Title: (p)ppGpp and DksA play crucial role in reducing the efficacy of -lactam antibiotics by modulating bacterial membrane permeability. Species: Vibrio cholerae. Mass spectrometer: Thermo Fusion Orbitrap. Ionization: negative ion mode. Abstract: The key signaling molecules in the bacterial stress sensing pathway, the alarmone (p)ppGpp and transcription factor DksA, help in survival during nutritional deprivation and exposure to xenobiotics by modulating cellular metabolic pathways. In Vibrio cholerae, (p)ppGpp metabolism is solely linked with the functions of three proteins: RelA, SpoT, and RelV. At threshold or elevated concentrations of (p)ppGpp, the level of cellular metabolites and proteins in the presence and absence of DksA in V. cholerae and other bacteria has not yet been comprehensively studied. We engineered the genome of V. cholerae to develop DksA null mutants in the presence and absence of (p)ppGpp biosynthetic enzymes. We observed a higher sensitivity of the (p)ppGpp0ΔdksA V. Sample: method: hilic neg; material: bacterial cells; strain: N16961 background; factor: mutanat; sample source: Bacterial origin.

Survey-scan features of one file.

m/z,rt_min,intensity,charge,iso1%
662.767,10.89,5.1e3,-,-
502.724,10.92,5.1e3,-,-
648.791,10.95,6.1e3,-,-
506.748,10.98,5.0e3,-,-
115.040,11.01,3.5e4,-,-
624.746,11.01,5.5e3,-,-
246.872,11.06,6.6e3,-,-
380.889,11.06,4.5e3,-,-
108.020,11.09,4.9e3,-,-
346.928,11.09,4.6e3,-,-
352.868,11.12,6.0e3,-,-
590.814,11.15,5.2e3,-,-
238.801,11.15,4.9e3,-,-
420.721,11.15,4.9e3,-,-
468.811,11.18,9.8e3,-,-
444.823,11.18,6.0e3,-,-
640.720,11.18,5.0e3,-,-
466.813,11.21,1.4e4,-,-
98.967,11.24,5.2e4,-,-
334.838,11.24,1.0e4,-,-
228.848,11.24,9.6e3,-,-
191.108,11.24,7.3e3,-,-
151.051,11.24,5.0e3,-,-
506.805,11.27,6.8e3,-,-
338.775,11.27,5.5e3,-,-
622.750,11.27,5.0e3,-,-
157.087,11.30,3.3e4,-,-
135.031,11.30,5.6e3,-,-
121.041,11.30,4.8e3,-,-
120.928,11.33,5.2e3,-,-
326.188,11.33,4.7e3,-,-
418.724,11.33,4.5e3,-,-
248.869,11.33,4.5e3,-,-
312.927,11.36,5.0e3,-,-
180.840,11.39,8.2e3,-,-
322.744,11.39,5.2e3,-,-
352.213,11.39,4.5e3,-,-
370.815,11.42,9.9e3,-,-
125.899,11.42,5.5e3,-,-
630.820,11.45,4.7e3,-,-
320.747,11.48,4.7e3,-,-
686.812,11.48,4.5e3,-,-
83.025,11.54,3.7e4,-,-
490.857,11.54,1.2e4,-,-
408.771,11.54,5.9e3,-,-
556.887,11.54,4.9e3,-,-
164.035,11.54,4.6e3,-,-
101.061,11.57,2.4e4,-,-
136.051,11.57,6.6e3,-,-
115.040,11.60,3.7e4,-,-
382.886,11.60,5.1e3,-,-
101.024,11.63,5.0e4,-,-
169.877,11.63,2.1e4,-,-
236.971,11.66,4.9e3,-,-
136.941,11.66,4.7e3,-,-
98.967,11.72,5.7e4,-,-
134.047,11.72,3.8e4,-,-
530.793,11.72,4.6e3,-,-
294.903,11.78,4.7e4,-,-
143.071,11.78,3.7e4,-,-
151.061,11.78,8.8e3,-,-
99.020,11.81,4.8e3,-,-
129.056,11.84,3.4e4,-,-
540.746,11.84,6.6e3,-,-
139.051,11.84,4.8e3,-,-
590.749,11.84,4.6e3,-,-
115.040,11.87,3.4e4,-,-
96.960,11.87,5.6e3,-,-
111.009,11.87,4.6e3,-,-
141.056,11.93,4.6e3,-,-
98.967,11.98,5.1e4,-,-
171.103,11.98,3.3e4,-,-
566.770,12.01,5.6e3,-,-
132.020,12.01,5.2e3,-,-
127.001,12.04,3.8e4,-,-
78.919,12.04,6.1e3,-,-
202.960,12.04,5.3e3,-,-
452.818,12.04,4.6e3,-,-
248.869,12.07,4.5e3,-,-
270.216,12.13,5.0e3,-,-
155.046,12.13,4.9e3,-,-
143.978,12.16,5.3e3,-,-
125.900,12.16,4.7e3,-,-
214.950,12.19,5.4e3,-,-
336.778,12.19,4.9e3,-,-
161.945,12.22,4.6e3,-,-
107.025,12.25,6.8e3,-,-
112.897,12.25,5.0e3,-,-
368.836,12.28,2.8e4,-,-
348.786,12.28,4.6e3,-,-
223.082,12.31,8.2e3,-,-
135.031,12.37,5.6e3,-,-
670.838,12.37,5.6e3,-,-
298.881,12.37,4.6e3,-,-
530.792,12.37,4.5e3,-,-
101.024,12.40,4.8e4,-,-
346.846,12.40,7.1e3,-,-
428.849,12.46,5.5e3,-,-
372.831,12.46,5.3e3,-,-
484.842,12.48,7.0e3,-,-
436.871,12.48,6.0e3,-,-
134.944,12.48,5.9e3,-,-
476.863,12.51,6.2e3,-,-
270.216,12.51,5.3e3,-,-
98.967,12.57,4.8e4,-,-
227.983,12.57,4.5e3,-,-
152.046,12.60,5.6e3,-,-
143.978,12.60,4.9e3,-,-
306.853,12.60,4.6e3,-,-
564.790,12.63,9.5e3,-,-
566.788,12.63,6.8e3,-,-
177.092,12.63,6.1e3,-,-
154.947,12.63,5.1e3,-,-
125.899,12.63,4.6e3,-,-
116.972,12.66,5.7e4,-,-
115.040,12.69,3.8e4,1,7
280.888,12.72,8.1e3,-,-
530.850,12.72,5.3e3,-,-
151.051,12.75,5.6e3,-,-
446.763,12.75,5.3e3,-,-
400.758,12.81,5.0e3,-,-
490.774,12.84,5.8e3,-,-
136.941,12.84,5.4e3,-,-
362.891,12.84,4.7e3,-,-
167.071,12.87,5.0e3,-,-
264.914,12.93,4.8e3,-,-
108.902,12.96,5.6e4,-,-
157.051,12.96,4.8e3,-,-
129.056,12.99,3.6e4,-,-
416.841,12.99,5.7e3,-,-
120.928,12.99,4.5e3,-,-
98.967,13.02,5.3e4,-,-
492.856,13.02,5.3e3,-,-
127.040,13.05,6.3e3,-,-
320.747,13.05,4.5e3,-,-
224.790,13.08,4.8e3,-,-
664.765,13.10,5.1e3,-,-
604.783,13.10,5.0e3,-,-
116.972,13.16,5.8e4,-,-
360.823,13.16,1.1e4,-,-
127.001,13.19,3.8e4,-,-
115.076,13.19,2.9e4,-,-
248.811,13.19,9.3e3,-,-
420.721,13.19,5.2e3,-,-
180.840,13.22,7.9e3,-,-
370.833,13.25,1.7e4,-,-
382.887,13.25,4.8e3,-,-
296.901,13.28,1.4e4,-,-
134.036,13.32,6.1e3,-,-
108.020,13.32,5.8e3,-,-
99.020,13.32,5.7e3,-,-
223.020,13.32,5.0e3,-,-
157.087,13.35,3.2e4,-,-
132.982,13.38,1.1e4,-,-
352.213,13.38,5.6e3,-,-
338.776,13.38,4.9e3,-,-
232.976,13.38,4.9e3,-,-
134.047,13.40,3.5e4,-,-
103.040,13.40,8.5e3,-,-
172.106,13.40,5.6e3,-,-
290.936,13.40,5.3e3,-,-
372.813,13.40,5.3e3,-,-
530.793,13.43,5.1e3,-,-
141.030,13.46,4.6e3,-,-
127.001,13.49,4.2e4,-,-
129.056,13.49,3.5e4,-,-
75.009,13.49,3.0e4,-,-
238.801,13.49,5.2e3,-,-
444.941,13.52,4.8e3,-,-
123.020,13.52,4.6e3,-,-
115.040,13.55,3.8e4,-,-
396.980,13.55,5.3e3,-,-
116.972,13.58,5.6e4,-,-
132.020,13.58,5.2e3,-,-
102.957,13.58,4.6e3,-,-
518.699,13.58,4.5e3,-,-
320.747,13.67,4.5e3,-,-
272.838,13.73,5.1e3,-,-
265.148,13.73,4.7e3,-,-
135.031,13.79,4.9e3,-,-
384.867,13.82,1.7e4,-,-
119.947,13.82,4.8e3,-,-
108.902,13.85,5.3e4,-,-
115.040,13.85,3.9e4,-,-
134.047,13.85,3.4e4,-,-
566.770,13.85,5.8e3,-,-
85.029,13.85,5.5e3,-,-
98.967,13.88,5.1e4,-,-
622.750,13.88,5.3e3,-,-
299.003,13.91,9.2e3,-,-
326.111,13.91,5.7e3,-,-
564.847,13.94,4.8e3,-,-
121.041,13.94,4.5e3,-,-
140.035,13.94,4.5e3,-,-
127.001,13.97,3.7e4,-,-
98.967,13.99,5.4e4,-,-
408.912,13.99,1.4e4,-,-
180.840,13.99,7.1e3,-,-
272.913,14.02,5.6e3,-,-
183.103,14.02,4.7e3,-,-
